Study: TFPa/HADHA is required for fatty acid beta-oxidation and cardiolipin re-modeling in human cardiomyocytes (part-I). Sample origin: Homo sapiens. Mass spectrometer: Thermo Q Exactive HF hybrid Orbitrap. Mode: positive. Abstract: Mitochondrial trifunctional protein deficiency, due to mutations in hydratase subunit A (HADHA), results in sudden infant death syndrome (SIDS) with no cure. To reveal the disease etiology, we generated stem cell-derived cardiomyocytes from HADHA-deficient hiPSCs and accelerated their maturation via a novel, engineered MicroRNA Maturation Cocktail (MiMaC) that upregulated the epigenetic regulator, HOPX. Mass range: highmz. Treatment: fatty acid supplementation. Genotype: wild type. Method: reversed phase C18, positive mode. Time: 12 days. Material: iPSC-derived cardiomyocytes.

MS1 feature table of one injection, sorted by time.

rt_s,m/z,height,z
538,1593.371,5.1e4,-
538,1662.842,4.8e4,-
538,1647.861,4.1e4,-
538,1595.367,3.5e4,1
538,1604.868,9.6e4,1
538,1585.383,8.3e4,-
538,1592.867,7.5e4,-
538,1522.895,5.2e4,-
538,1630.354,4.9e4,-
538,1642.347,4.7e4,2
538,1706.312,4.4e4,-
538,1664.331,4.4e4,-
538,1555.407,8.6e4,2
538,1535.411,4.7e4,-
538,1723.804,3.2e4,-
539,1556.903,6.0e4,-
539,1580.375,5.1e4,-
539,1684.797,4.2e4,-
539,1653.830,6.5e4,1
539,1602.399,5.3e4,-
539,1671.807,5.2e4,-
539,1648.353,4.0e4,-
539,1606.880,3.5e4,2
539,1658.343,3.0e4,-
539,1528.934,2.3e5,2
539,1559.416,1.7e5,1
539,1514.932,1.7e5,-
539,1531.450,1.7e5,-
539,1691.799,1.2e5,-
539,1616.873,1.2e5,1
539,1584.907,1.2e5,-
539,1515.434,1.1e5,-
539,1586.891,9.7e4,2
539,1629.874,9.3e4,1
539,1525.921,8.3e4,2
539,1689.799,8.1e4,1
539,1693.807,7.4e4,-
539,1675.330,7.1e4,1
539,1532.890,6.2e4,1
539,1651.825,5.8e4,1
539,1615.364,5.7e4,2
539,1627.826,5.2e4,1
539,1578.406,5.2e4,-
539,1679.831,4.9e4,1
539,1643.340,4.9e4,1
539,1497.462,4.8e4,-
539,1611.851,4.8e4,1
539,1688.839,4.8e4,-
539,1619.871,4.7e4,-
539,1631.363,4.5e4,1
539,1582.379,4.5e4,1
539,1635.349,4.4e4,1
539,1627.367,4.3e4,-
539,1567.404,4.2e4,1
539,1670.828,4.0e4,-
539,1692.305,3.9e4,-
539,1662.324,3.8e4,-
539,1734.795,3.6e4,1
539,1772.768,3.5e4,-
539,1712.792,3.4e4,-
539,1655.350,3.4e4,2
539,1722.806,3.3e4,-
539,1650.341,3.2e4,2
539,1665.333,3.2e4,-
539,1686.791,3.1e4,-
539,1755.785,3.1e4,-
539,1621.353,2.8e4,1
539,1811.732,2.8e4,-
539,1520.461,1.4e5,-
539,1559.918,1.2e5,1
539,1535.924,1.0e5,1
539,1590.421,7.7e4,-
539,1566.903,7.5e4,-
539,1563.888,7.4e4,-
539,1584.383,6.3e4,-
539,1778.777,4.2e4,1
539,1696.819,4.2e4,1
539,1738.788,3.8e4,-
539,1672.331,2.8e4,2
540,1660.862,1.1e5,1
540,1603.870,1.1e5,-
540,1593.874,9.5e4,1
540,1617.371,9.0e4,2
540,1614.880,8.2e4,1
540,1534.409,7.0e4,2
540,1571.411,7.0e4,1
540,1572.910,5.2e4,-
540,1709.798,4.8e4,1
540,1644.855,4.6e4,2
540,1528.434,4.5e4,-
540,1702.819,4.3e4,-
540,1704.811,4.3e4,2
540,1664.844,4.3e4,-
540,1687.332,4.0e4,1
540,1684.864,4.0e4,-
540,1608.861,3.9e4,1
540,1673.827,3.9e4,1
540,1742.828,3.7e4,1
540,1700.836,3.7e4,1
540,1536.413,3.5e4,2
540,1703.309,3.5e4,1
540,1623.349,3.3e4,2
540,1608.379,3.2e4,-
540,1698.320,2.9e4,-
540,1714.304,2.9e4,2
540,1717.318,2.7e4,2
540,1599.901,2.1e5,1
540,1657.857,1.7e5,1
540,1531.951,1.1e5,-
540,1542.447,1.1e5,-
540,1591.444,1.0e5,1
540,1692.803,9.9e4,-
540,1675.830,7.2e4,1
540,1618.880,7.2e4,-
540,1715.814,7.1e4,-
540,1532.455,7.0e4,-
540,1586.385,6.1e4,-
540,1694.809,5.7e4,-
540,1719.807,5.4e4,1
540,1625.838,5.4e4,-
540,1659.363,5.2e4,2
540,1557.408,5.2e4,2
540,1663.327,4.8e4,1
540,1747.764,4.7e4,1
540,1597.387,4.4e4,2
540,1548.412,4.2e4,-
540,1652.340,4.1e4,2
540,1580.896,4.0e4,-
540,1540.926,4.0e4,-
540,1563.097,3.8e4,1
540,1682.848,3.8e4,-
540,1677.328,3.7e4,2
540,1731.784,3.7e4,1
540,1657.346,3.5e4,1
540,1685.326,3.5e4,-
540,1619.371,3.5e4,-
540,1668.803,3.4e4,-
540,1832.732,3.4e4,-
540,1761.775,3.2e4,1
540,1726.825,3.1e4,-
540,1769.798,3.0e4,-
540,1578.118,2.9e4,-
540,1638.349,2.8e4,2
540,1733.289,2.7e4,2
540,1768.757,2.7e4,-
540,1791.743,2.6e4,-
540,1599.383,3.9e4,1
540,1752.764,3.5e4,-
540,1674.332,3.5e4,2
540,1628.369,3.3e4,1
540,1739.804,3.0e4,-
540,1671.823,3.0e4,1
540,1754.793,2.7e4,-
540,1669.880,2.5e4,-
541,1703.819,4.4e4,-
541,1706.823,3.3e4,-
541,1758.796,2.9e4,1
541,1579.415,2.8e4,-
541,1716.817,8.1e4,-
541,1592.867,4.2e4,-
541,1735.787,2.6e4,-
541,1777.776,4.3e4,-
541,1713.798,3.9e4,-
541,1773.773,3.9e4,-
541,1573.416,2.9e4,-
541,1721.820,2.8e4,-
541,1571.426,4.7e4,-
542,1521.461,5.7e4,-
542,1727.831,3.3e4,-
542,1774.772,4.9e4,-
542,1626.913,4.1e4,-
542,1725.838,2.9e4,-
542,1800.791,2.6e4,-
542,1702.321,2.5e4,-
542,1776.777,5.3e4,-
542,1720.821,3.9e4,-
542,1753.768,3.2e4,-
542,1663.838,2.8e4,-
542,1891.694,2.6e4,1
542,1734.289,2.6e4,1
542,1807.719,2.5e4,1
543,1644.857,3.1e4,-
543,1684.864,3.5e4,-
543,1833.734,3.1e4,1
543,1834.734,3.1e4,1
544,1685.873,4.0e4,-
545,1584.932,2.9e4,-
546,1626.928,6.1e4,-
546,1547.988,7.5e4,1
546,1684.888,3.8e4,-
546,1744.843,2.8e4,-
547,1524.998,2.4e5,-
547,1546.985,1.4e5,-
547,1567.964,1.2e5,-
547,1569.971,5.7e4,1
547,1505.025,3.6e4,-
547,1685.885,3.6e4,-
547,1683.882,3.2e4,-
547,1545.980,1.5e5,-
547,1526.004,1.2e5,-
